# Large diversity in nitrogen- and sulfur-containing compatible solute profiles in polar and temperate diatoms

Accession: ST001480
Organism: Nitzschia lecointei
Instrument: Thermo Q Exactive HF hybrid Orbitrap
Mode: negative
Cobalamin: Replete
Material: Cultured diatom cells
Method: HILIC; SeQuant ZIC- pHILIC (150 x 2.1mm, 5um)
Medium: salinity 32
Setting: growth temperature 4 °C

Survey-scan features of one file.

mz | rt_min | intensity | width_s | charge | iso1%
114.019 | 1.47 | 1.7e5 | 29 | - | -
61.017 | 1.49 | 4.4e5 | 19 | - | -
115.003 | 1.49 | 1.0e5 | 28 | - | -
122.967 | 1.49 | 8.1e4 | 9 | - | -
115.039 | 1.50 | 9.4e4 | 6 | - | -
283.638 | 1.52 | 1.0e5 | 6 | - | -
107.024 | 1.53 | 1.8e5 | 21 | - | -
145.051 | 1.55 | 5.8e5 | 4 | - | -
65.013 | 1.55 | 5.0e5 | 6 | - | -
92.024 | 1.55 | 4.3e5 | 6 | - | -
105.045 | 1.55 | 3.7e5 | 8 | - | -
131.035 | 1.55 | 2.8e5 | 5 | - | -
133.051 | 1.55 | 2.7e5 | 5 | - | -
171.067 | 1.55 | 2.5e5 | 6 | - | -
99.019 | 1.55 | 2.3e5 | 14 | - | -
111.055 | 1.55 | 2.2e5 | 17 | - | -
148.051 | 1.55 | 2.1e5 | 12 | - | -
159.067 | 1.55 | 2.1e5 | 11 | - | -
95.024 | 1.55 | 1.8e5 | 15 | - | -
122.035 | 1.55 | 1.7e5 | 11 | - | -
72.992 | 1.55 | 1.3e5 | 5 | - | -
119.060 | 1.55 | 1.1e5 | 7 | - | -
65.997 | 1.58 | 1.9e5 | 10 | - | -
227.504 | 1.61 | 1.4e5 | 11 | - | -
172.957 | 1.61 | 9.2e4 | 7 | - | -
477.305 | 1.64 | 3.5e5 | 6 | - | -
227.501 | 1.64 | 1.9e5 | 8 | - | -
206.163 | 1.64 | 1.2e5 | 51 | - | -
61.001 | 1.66 | 6.7e5 | 6 | - | -
101.023 | 1.66 | 7.3e4 | 6 | - | -
265.148 | 1.67 | 5.3e5 | 6 | - | -
268.983 | 1.67 | 3.7e5 | 5 | - | -
325.185 | 1.67 | 2.2e5 | 14 | - | -
89.023 | 1.67 | 1.0e5 | 9 | - | -
311.169 | 1.69 | 6.0e5 | 7 | - | -
297.153 | 1.69 | 4.9e5 | 6 | - | -
134.986 | 1.69 | 1.9e5 | 5 | - | -
312.973 | 1.69 | 1.3e5 | 4 | - | -
63.999 | 1.70 | 1.3e5 | 6 | - | -
171.067 | 1.72 | 3.5e5 | 4 | - | -
133.051 | 1.72 | 3.1e5 | 6 | - | -
145.051 | 1.72 | 3.0e5 | 9 | - | -
118.040 | 1.72 | 2.8e5 | 6 | - | -
227.498 | 1.72 | 2.1e5 | 14 | - | -
163.062 | 1.72 | 2.0e5 | 4 | - | -
147.067 | 1.72 | 1.6e5 | 7 | - | -
301.217 | 1.73 | 3.9e5 | 6 | - | -
61.010 | 1.75 | 1.5e5 | 15 | - | -
665.395 | 1.77 | 3.4e5 | 9 | - | -
277.145 | 1.78 | 5.6e5 | 8 | - | -
325.202 | 1.78 | 4.9e5 | 7 | - | -
253.218 | 1.78 | 2.8e5 | 6 | - | -
269.212 | 1.80 | 4.7e5 | 7 | - | -
261.186 | 1.80 | 1.3e5 | 4 | - | -
240.828 | 1.80 | 9.0e4 | 5 | - | -
225.186 | 1.81 | 3.8e5 | 7 | - | -
322.244 | 1.81 | 1.6e5 | 7 | - | -
235.170 | 1.81 | 1.4e5 | 17 | - | -
293.176 | 1.83 | 5.2e5 | 8 | - | -
60.973 | 1.83 | 1.5e5 | 15 | - | -
221.155 | 1.83 | 1.5e5 | 5 | - | -
60.869 | 1.84 | 6.2e5 | 13 | - | -
241.181 | 1.84 | 2.0e5 | 7 | - | -
84.008 | 1.84 | 1.6e5 | 39 | - | -
295.192 | 1.84 | 1.5e5 | 13 | - | -
270.216 | 1.84 | 1.3e5 | 5 | - | -
213.186 | 1.84 | 1.2e5 | 5 | - | -
87.008 | 1.84 | 9.9e4 | 15 | - | -
331.192 | 1.86 | 3.1e5 | 5 | - | -
291.197 | 1.86 | 1.8e5 | 7 | - | -
223.170 | 1.86 | 1.8e5 | 8 | - | -
88.003 | 1.86 | 1.6e5 | 33 | - | -
274.049 | 1.86 | 1.5e5 | 5 | - | -
185.154 | 1.87 | 5.5e5 | 7 | - | -
271.228 | 1.87 | 2.7e5 | 6 | - | -
227.501 | 1.87 | 1.7e5 | 10 | - | -
118.926 | 1.87 | 1.3e5 | 13 | - | -
183.139 | 1.87 | 1.3e5 | 5 | - | -
311.223 | 1.87 | 1.2e5 | 6 | - | -
549.238 | 1.89 | 3.2e5 | 6 | - | -
61.027 | 1.89 | 2.7e5 | 17 | - | -
187.133 | 1.89 | 1.6e5 | 6 | - | -
65.013 | 1.90 | 4.1e5 | 5 | - | -
82.040 | 1.90 | 4.0e5 | 6 | - | -
435.412 | 1.90 | 2.9e5 | 10 | - | -
265.181 | 1.90 | 2.2e5 | 9 | - | -
99.019 | 1.90 | 1.3e5 | 9 | - | -
183.004 | 1.90 | 1.1e5 | 6 | - | -
233.154 | 1.90 | 9.7e4 | 5 | - | -
206.163 | 1.90 | 8.6e4 | 6 | - | -
547.222 | 1.92 | 5.5e5 | 6 | 1 | 30
186.154 | 1.92 | 2.9e5 | 5 | - | -
82.029 | 1.92 | 2.8e5 | 12 | - | -
347.187 | 1.92 | 2.4e5 | 16 | - | -
68.013 | 1.92 | 2.3e5 | 10 | - | -
267.197 | 1.92 | 2.1e5 | 10 | - | -
114.019 | 1.92 | 1.8e5 | 55 | - | -
284.268 | 1.93 | 3.0e5 | 54 | - | -
363.182 | 1.93 | 2.1e5 | 14 | - | -
74.024 | 1.93 | 1.5e5 | 5 | - | -
283.192 | 1.93 | 1.3e5 | 5 | - | -
233.118 | 1.93 | 1.3e5 | 6 | - | -
285.208 | 1.93 | 8.7e4 | 8 | - | -
245.155 | 1.93 | 8.5e4 | 5 | - | -
173.118 | 1.95 | 3.7e5 | 6 | - | -
60.957 | 1.95 | 3.5e5 | 21 | - | -
243.197 | 1.95 | 2.1e5 | 7 | - | -
63.999 | 1.95 | 1.2e5 | 6 | - | -
256.236 | 1.96 | 2.8e5 | 54 | - | -
281.176 | 1.96 | 1.8e5 | 17 | - | -
499.222 | 1.96 | 1.4e5 | 5 | - | -
353.234 | 1.96 | 1.3e5 | 7 | - | -
91.029 | 1.98 | 6.9e5 | 4 | - | -
120.056 | 1.98 | 5.5e5 | 15 | - | -
279.160 | 1.98 | 5.0e5 | 7 | - | -
131.035 | 1.98 | 2.9e5 | 11 | - | -
134.035 | 1.98 | 2.6e5 | 22 | - | -
107.024 | 1.98 | 1.5e5 | 10 | - | -
177.091 | 1.99 | 6.0e5 | 6 | - | -
61.027 | 1.99 | 2.9e5 | 10 | - | -
365.197 | 2.01 | 4.2e5 | 21 | - | -
591.249 | 2.01 | 3.9e5 | 9 | 1 | 38
165.019 | 2.01 | 3.3e5 | 54 | - | -
239.140 | 2.01 | 1.3e5 | 4 | - | -
199.134 | 2.02 | 3.4e5 | 16 | - | -
214.080 | 2.02 | 2.5e5 | 33 | - | -
159.102 | 2.02 | 2.2e5 | 5 | - | -
101.023 | 2.02 | 1.2e5 | 8 | - | -
80.011 | 2.04 | 1.3e5 | 8 | - | -
89.023 | 2.04 | 1.1e5 | 8 | - | -
115.003 | 2.04 | 9.5e4 | 6 | - | -
148.952 | 2.04 | 9.4e4 | 8 | - | -
215.165 | 2.05 | 1.8e5 | 6 | - | -
207.102 | 2.05 | 1.7e5 | 7 | - | -
115.039 | 2.05 | 1.1e5 | 4 | - | -
112.984 | 2.07 | 2.9e5 | 11 | - | -
146.024 | 2.07 | 7.8e4 | 4 | - | -
607.243 | 2.08 | 3.9e5 | 8 | - | -
283.155 | 2.08 | 3.8e5 | 8 | - | -
327.218 | 2.08 | 2.2e5 | 12 | - | -
185.027 | 2.08 | 1.2e5 | 6 | - | -
169.086 | 2.10 | 1.9e5 | 8 | - | -
100.984 | 2.10 | 1.4e5 | 7 | - | -
65.013 | 2.12 | 5.0e5 | 5 | - | -
351.218 | 2.12 | 3.8e5 | 7 | - | -
118.903 | 2.12 | 2.4e5 | 6 | - | -
116.906 | 2.12 | 1.8e5 | 11 | - | -
187.133 | 2.12 | 1.2e5 | 9 | - | -
205.123 | 2.13 | 1.4e5 | 8 | - | -
125.096 | 2.13 | 1.2e5 | 7 | - | -
82.040 | 2.15 | 6.1e5 | 13 | - | -
60.957 | 2.15 | 3.3e5 | 20 | - | -
111.055 | 2.15 | 2.2e5 | 11 | - | -
295.155 | 2.15 | 2.0e5 | 8 | - | -
99.019 | 2.15 | 1.8e5 | 8 | - | -
108.056 | 2.15 | 1.5e5 | 6 | - | -
60.869 | 2.16 | 6.6e5 | 12 | - | -
185.118 | 2.16 | 1.7e5 | 8 | - | -
141.091 | 2.16 | 1.1e5 | 9 | - | -
61.027 | 2.18 | 2.6e5 | 17 | - | -
65.997 | 2.18 | 1.5e5 | 11 | - | -
206.163 | 2.18 | 1.0e5 | 10 | - | -
235.122 | 2.18 | 7.4e4 | 8 | - | -
145.086 | 2.19 | 3.5e5 | 9 | - | -
141.000 | 2.19 | 1.7e5 | 84 | - | -
137.023 | 2.21 | 1.7e5 | 8 | - | -
251.129 | 2.21 | 1.3e5 | 10 | - | -
138.066 | 2.21 | 1.1e5 | 15 | - | -
180.033 | 2.22 | 4.1e5 | 7 | - | -
129.055 | 2.22 | 2.8e5 | 11 | - | -
483.260 | 2.22 | 2.5e5 | 7 | - | -
214.080 | 2.22 | 2.2e5 | 63 | - | -
301.804 | 2.22 | 8.7e4 | 6 | - | -
61.036 | 2.24 | 3.4e5 | 9 | - | -
179.034 | 2.24 | 2.4e5 | 8 | - | -
367.213 | 2.24 | 2.1e5 | 12 | - | -
89.042 | 2.24 | 1.7e5 | 12 | - | -
124.051 | 2.24 | 1.4e5 | 23 | - | -
99.925 | 2.24 | 1.2e5 | 27 | - | -
95.024 | 2.24 | 1.2e5 | 16 | - | -
133.051 | 2.25 | 2.1e5 | 5 | - | -
157.051 | 2.25 | 2.0e5 | 11 | - | -
150.066 | 2.25 | 1.9e5 | 4 | - | -
163.062 | 2.25 | 1.8e5 | 13 | - | -
329.233 | 2.25 | 1.4e5 | 5 | - | -
61.115 | 2.27 | 6.7e5 | 10 | - | -
61.002 | 2.28 | 5.1e5 | 7 | - | -
242.176 | 2.28 | 4.8e5 | 7 | - | -
227.495 | 2.28 | 2.0e5 | 34 | - | -
88.003 | 2.28 | 1.8e5 | 42 | - | -
239.129 | 2.28 | 1.5e5 | 12 | - | -
117.018 | 2.28 | 1.1e5 | 18 | - | -
171.102 | 2.30 | 4.8e5 | 15 | - | -
146.965 | 2.30 | 3.4e5 | 38 | - | -
87.008 | 2.30 | 1.1e5 | 8 | - | -
383.096 | 2.31 | 3.8e5 | 6 | - | -
154.087 | 2.31 | 2.3e5 | 18 | - | -
61.010 | 2.33 | 1.7e5 | 7 | - | -
115.039 | 2.33 | 1.1e5 | 4 | - | -
295.155 | 2.35 | 8.1e4 | 9 | - | -
60.967 | 2.38 | 6.6e5 | 11 | - | -
120.056 | 2.39 | 4.8e5 | 4 | - | -
61.017 | 2.39 | 4.8e5 | 8 | - | -
105.045 | 2.39 | 4.4e5 | 6 | - | -
130.040 | 2.39 | 4.2e5 | 10 | - | -
163.076 | 2.39 | 2.3e5 | 7 | - | -
110.035 | 2.39 | 1.6e5 | 9 | - | -
187.133 | 2.41 | 2.0e5 | 5 | - | -
169.008 | 2.42 | 1.8e5 | 5 | - | -
88.039 | 2.42 | 1.1e5 | 8 | - | -
318.102 | 2.44 | 5.9e5 | 6 | - | -
131.070 | 2.44 | 4.0e5 | 7 | - | -
61.027 | 2.44 | 3.3e5 | 17 | - | -
61.005 | 2.45 | 3.0e5 | 24 | - | -
148.952 | 2.45 | 9.1e4 | 7 | - | -
499.256 | 2.47 | 1.3e5 | 8 | - | -
159.102 | 2.47 | 8.2e4 | 6 | - | -
213.074 | 2.48 | 2.2e5 | 8 | - | -
135.044 | 2.50 | 3.0e5 | 6 | - | -
115.039 | 2.50 | 1.7e5 | 6 | - | -
219.175 | 2.50 | 7.2e4 | 6 | - | -
183.102 | 2.52 | 3.1e5 | 7 | - | -
155.070 | 2.52 | 1.5e5 | 16 | - | -
143.070 | 2.52 | 1.4e5 | 6 | - | -
89.023 | 2.52 | 1.2e5 | 30 | - | -
65.013 | 2.53 | 6.7e5 | 8 | - | -
136.051 | 2.53 | 3.0e5 | 12 | - | -
74.024 | 2.53 | 1.9e5 | 7 | - | -
73.028 | 2.53 | 1.2e5 | 5 | - | -
96.056 | 2.53 | 1.1e5 | 8 | - | -
336.327 | 2.55 | 1.1e5 | 6 | - | -
157.086 | 2.56 | 2.1e5 | 8 | - | -
84.008 | 2.56 | 1.7e5 | 14 | - | -
138.067 | 2.56 | 1.6e5 | 16 | - | -
99.019 | 2.56 | 1.4e5 | 11 | - | -
145.051 | 2.59 | 4.7e5 | 8 | - | -
92.024 | 2.59 | 4.6e5 | 13 | - | -
111.055 | 2.59 | 3.7e5 | 5 | - | -
82.029 | 2.59 | 3.3e5 | 17 | - | -
123.055 | 2.59 | 2.8e5 | 10 | - | -
60.957 | 2.59 | 2.4e5 | 9 | - | -
107.024 | 2.59 | 2.3e5 | 13 | - | -
65.997 | 2.59 | 2.3e5 | 11 | - | -
147.067 | 2.59 | 2.0e5 | 10 | - | -
179.034 | 2.59 | 1.3e5 | 5 | - | -
193.086 | 2.61 | 3.8e5 | 9 | - | -
134.035 | 2.61 | 3.3e5 | 7 | - | -
102.055 | 2.61 | 2.0e5 | 48 | - | -
167.087 | 2.61 | 1.5e5 | 9 | - | -
173.118 | 2.62 | 6.5e5 | 6 | - | -
120.056 | 2.62 | 5.9e5 | 6 | - | -
121.051 | 2.62 | 4.5e5 | 6 | - | -
131.035 | 2.62 | 3.7e5 | 9 | - | -
157.051 | 2.62 | 2.9e5 | 11 | - | -
118.040 | 2.62 | 2.7e5 | 14 | - | -
159.067 | 2.62 | 2.5e5 | 12 | - | -
133.051 | 2.62 | 2.4e5 | 9 | - | -
148.051 | 2.62 | 2.4e5 | 13 | - | -
149.096 | 2.62 | 2.1e5 | 6 | - | -
227.493 | 2.62 | 1.9e5 | 5 | - | -
211.097 | 2.62 | 1.8e5 | 7 | - | -
151.039 | 2.64 | 1.1e5 | 13 | - | -
81.045 | 2.65 | 2.9e5 | 25 | - | -
61.027 | 2.67 | 2.8e5 | 10 | - | -
312.171 | 2.68 | 5.0e5 | 4 | - | -
215.049 | 2.68 | 3.9e5 | 4 | - | -
92.020 | 2.68 | 3.4e5 | 5 | - | -
307.155 | 2.68 | 3.3e5 | 5 | - | -
143.070 | 2.68 | 3.1e5 | 5 | - | -
215.129 | 2.68 | 2.2e5 | 5 | - | -
381.193 | 2.68 | 2.2e5 | 5 | - | -
93.018 | 2.68 | 2.0e5 | 4 | - | -
163.076 | 2.68 | 1.9e5 | 5 | - | -
169.086 | 2.68 | 1.7e5 | 4 | - | -
199.097 | 2.68 | 1.3e5 | 4 | - | -
129.055 | 2.70 | 5.2e5 | 4 | - | -
186.113 | 2.70 | 2.5e5 | 4 | - | -
187.097 | 2.70 | 2.0e5 | 6 | - | -
115.039 | 2.70 | 1.5e5 | 15 | - | -
134.894 | 2.70 | 1.3e5 | 18 | - | -
193.066 | 2.70 | 1.2e5 | 10 | - | -
87.008 | 2.70 | 1.2e5 | 14 | - | -
61.998 | 2.71 | 2.3e5 | 6 | - | -
164.035 | 2.73 | 2.2e5 | 32 | - | -
85.028 | 2.74 | 4.0e5 | 8 | - | -
87.044 | 2.74 | 3.4e5 | 16 | - | -
74.993 | 2.74 | 2.3e5 | 28 | - | -
61.010 | 2.74 | 1.7e5 | 11 | - | -
115.003 | 2.74 | 1.4e5 | 32 | - | -
60.869 | 2.78 | 6.9e5 | 11 | - | -
60.978 | 2.78 | 2.4e5 | 28 | - | -
73.028 | 2.79 | 1.5e5 | 10 | - | -
147.067 | 2.79 | 1.3e5 | 6 | - | -
172.957 | 2.79 | 1.1e5 | 32 | - | -
169.098 | 2.81 | 1.2e5 | 15 | - | -
61.003 | 2.82 | 3.8e5 | 11 | - | -
120.056 | 2.82 | 3.5e5 | 7 | - | -
171.067 | 2.82 | 2.6e5 | 6 | - | -
131.035 | 2.82 | 2.2e5 | 7 | - | -
90.970 | 2.82 | 1.8e5 | 21 | - | -
80.011 | 2.82 | 9.5e4 | 14 | - | -
110.035 | 2.84 | 1.4e5 | 14 | - | -
146.024 | 2.84 | 1.2e5 | 18 | - | -
206.163 | 2.84 | 1.0e5 | 8 | - | -
227.202 | 2.85 | 1.1e5 | 7 | - | -
337.906 | 2.90 | 4.8e5 | 239 | - | -
283.638 | 2.90 | 9.3e4 | 6 | - | -
339.904 | 2.91 | 2.9e5 | 22 | - | -
117.018 | 2.91 | 1.5e5 | 12 | - | -
168.050 | 2.91 | 7.5e4 | 9 | - | -
115.039 | 2.93 | 8.6e4 | 6 | - | -
89.023 | 2.94 | 1.1e5 | 12 | - | -
175.062 | 2.94 | 9.1e4 | 12 | - | -
61.027 | 2.96 | 2.7e5 | 25 | - | -
84.008 | 2.96 | 1.7e5 | 36 | - | -
100.984 | 2.96 | 1.6e5 | 36 | - | -
72.992 | 2.96 | 1.3e5 | 14 | - | -
99.925 | 2.96 | 1.1e5 | 11 | - | -
227.491 | 2.98 | 1.9e5 | 6 | - | -
186.078 | 2.98 | 1.5e5 | 19 | - | -
206.163 | 2.99 | 1.2e5 | 6 | - | -
60.967 | 3.02 | 6.5e5 | 4 | - | -
112.998 | 3.02 | 1.6e5 | 47 | - | -
61.017 | 3.04 | 4.0e5 | 21 | - | -
75.008 | 3.05 | 4.7e5 | 32 | - | -
325.185 | 3.07 | 1.4e5 | 19 | - | -
146.024 | 3.08 | 1.0e5 | 19 | - | -
60.957 | 3.10 | 3.4e5 | 43 | - | -
60.980 | 3.10 | 3.2e5 | 9 | - | -
88.003 | 3.10 | 1.2e5 | 12 | - | -
61.115 | 3.13 | 6.9e5 | 16 | - | -
60.869 | 3.13 | 6.9e5 | 10 | - | -
60.947 | 3.13 | 2.4e5 | 15 | - | -
131.035 | 3.13 | 2.1e5 | 11 | - | -
96.008 | 3.13 | 1.4e5 | 30 | - | -
135.067 | 3.13 | 1.0e5 | 6 | - | -
90.970 | 3.14 | 1.0e5 | 10 | - | -
82.040 | 3.16 | 6.3e5 | 4 | - | -
134.035 | 3.16 | 2.9e5 | 9 | - | -
111.055 | 3.16 | 2.6e5 | 8 | - | -
163.062 | 3.16 | 2.5e5 | 6 | - | -
150.066 | 3.16 | 2.3e5 | 21 | - | -
133.051 | 3.16 | 2.2e5 | 14 | - | -
81.045 | 3.16 | 2.2e5 | 7 | - | -
124.051 | 3.16 | 1.9e5 | 17 | - | -
95.024 | 3.16 | 1.8e5 | 19 | - | -
107.024 | 3.16 | 1.5e5 | 9 | - | -
157.051 | 3.16 | 1.5e5 | 17 | - | -
147.067 | 3.16 | 1.1e5 | 10 | - | -
100.039 | 3.16 | 9.1e4 | 5 | - | -
145.051 | 3.17 | 3.1e5 | 6 | - | -
68.013 | 3.17 | 2.8e5 | 11 | - | -
148.051 | 3.17 | 2.2e5 | 12 | - | -
110.035 | 3.17 | 1.9e5 | 6 | - | -
114.935 | 3.19 | 5.4e5 | 36 | - | -
157.086 | 3.21 | 9.5e4 | 8 | - | -
121.040 | 3.22 | 3.8e5 | 17 | - | -
99.019 | 3.22 | 1.5e5 | 18 | - | -
88.039 | 3.24 | 1.6e5 | 31 | - | -
60.869 | 3.25 | 6.2e5 | 9 | - | -
61.002 | 3.25 | 5.6e5 | 10 | - | -
134.046 | 3.25 | 4.3e5 | 36 | - | -
73.028 | 3.25 | 2.1e5 | 32 | - | -
110.975 | 3.25 | 1.2e5 | 17 | - | -
115.003 | 3.25 | 1.0e5 | 11 | - | -
63.999 | 3.27 | 1.2e5 | 6 | - | -
60.979 | 3.30 | 2.5e5 | 32 | - | -
60.974 | 3.31 | 1.5e5 | 24 | - | -
61.006 | 3.34 | 2.1e5 | 6 | - | -
101.023 | 3.34 | 9.4e4 | 9 | - | -
84.950 | 3.36 | 4.9e5 | 19 | - | -
283.637 | 3.36 | 7.9e4 | 8 | - | -
214.080 | 3.37 | 2.1e5 | 49 | - | -
89.023 | 3.37 | 1.4e5 | 11 | - | -
277.144 | 3.37 | 8.8e4 | 9 | - | -
168.049 | 3.39 | 7.4e4 | 7 | - | -
61.010 | 3.40 | 1.7e5 | 7 | - | -
117.018 | 3.40 | 1.4e5 | 7 | - | -
114.019 | 3.40 | 9.4e4 | 5 | - | -
60.979 | 3.42 | 3.0e5 | 33 | - | -
114.935 | 3.44 | 4.8e5 | 11 | - | -
227.488 | 3.44 | 1.9e5 | 29 | - | -
167.931 | 3.47 | 2.0e5 | 21 | - | -
154.086 | 3.50 | 1.9e5 | 89 | - | -
61.010 | 3.50 | 1.6e5 | 16 | - | -
61.027 | 3.53 | 2.4e5 | 18 | - | -
136.051 | 3.53 | 1.9e5 | 9 | - | -
118.040 | 3.53 | 1.4e5 | 6 | - | -
111.055 | 3.53 | 1.2e5 | 8 | - | -
206.163 | 3.53 | 1.1e5 | 20 | - | -
148.051 | 3.53 | 1.0e5 | 9 | - | -
107.035 | 3.55 | 5.9e5 | 8 | - | -
137.035 | 3.55 | 3.9e5 | 24 | - | -
121.051 | 3.55 | 2.5e5 | 7 | - | -
81.045 | 3.55 | 1.8e5 | 8 | - | -
171.067 | 3.55 | 1.5e5 | 9 | - | -
150.066 | 3.55 | 1.1e5 | 10 | - | -
114.935 | 3.56 | 5.0e5 | 7 | - | -
61.004 | 3.56 | 4.0e5 | 7 | - | -
165.077 | 3.56 | 3.3e5 | 20 | - | -
